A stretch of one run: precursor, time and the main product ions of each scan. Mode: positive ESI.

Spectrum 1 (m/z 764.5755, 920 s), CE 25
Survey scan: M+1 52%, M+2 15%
20-100%: 102.128.

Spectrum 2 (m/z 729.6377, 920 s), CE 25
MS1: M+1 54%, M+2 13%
20-100%: 729.637. 5-20%: 81.071. 0-5%: 201.810, 595.209, 168.194, 541.660.

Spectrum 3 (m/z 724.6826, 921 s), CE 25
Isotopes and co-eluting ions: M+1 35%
20-100%: 578.917, 313.275, 646.845, 310.797, 205.080.

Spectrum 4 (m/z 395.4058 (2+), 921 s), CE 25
20-100%: 395.406, 386.892, 387.394. 5-20%: 337.851. 0-5%: 732.747, 97.479, 97.485, 522.597, 123.092, 715.719, 398.947, 758.050, 211.155.

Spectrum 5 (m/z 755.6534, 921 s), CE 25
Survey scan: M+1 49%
20-100%: 755.652. 0-5%: 83.961, 184.074, 83.957, 515.607, 293.176, 703.580, 125.833, 90.992, 84.036.

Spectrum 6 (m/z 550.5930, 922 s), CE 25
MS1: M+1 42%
20-100%: 550.593. 0-5%: 298.311.

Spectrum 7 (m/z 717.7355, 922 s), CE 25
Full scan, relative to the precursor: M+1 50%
20-100%: 125.108, 593.635. 5-20%: 717.742, 674.690, 522.600. 0-5%: 84.082, 155.119, 662.694, 99.037, 438.003, 188.146.

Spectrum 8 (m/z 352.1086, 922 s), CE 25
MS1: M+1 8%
20-100%: 102.128. 0-5%: 97.482, 220.653, 321.570.

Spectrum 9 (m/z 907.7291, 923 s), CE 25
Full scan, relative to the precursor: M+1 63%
20-100%: 97.486, 97.479, 230.095, 359.031, 104.348, 95.807, 151.201, 78.468.

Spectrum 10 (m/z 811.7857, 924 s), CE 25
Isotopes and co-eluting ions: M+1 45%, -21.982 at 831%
20-100%: 811.785. 5-20%: 578.950. 0-5%: 184.073, 176.933.

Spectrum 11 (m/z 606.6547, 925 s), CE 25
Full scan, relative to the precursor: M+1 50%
20-100%: 284.295. 5-20%: 85.102, 606.652, 495.263. 0-5%: 319.891, 93.057, 216.056, 282.211.

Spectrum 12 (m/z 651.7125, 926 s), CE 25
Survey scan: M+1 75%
20-100%: 102.128, 97.482, 205.366, 278.732, 129.274.

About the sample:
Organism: Homo sapiens
MS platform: Thermo Q Exactive Orbitrap
Extract: methanol-chloroform lipid extraction
Material: renal cancer cells
Method: positive ion mode
Genotype: STBD1 knockdown (shSTBD1)
Medium: DMEM with 10% fetal bovine serum
Strain: RCC4
Title: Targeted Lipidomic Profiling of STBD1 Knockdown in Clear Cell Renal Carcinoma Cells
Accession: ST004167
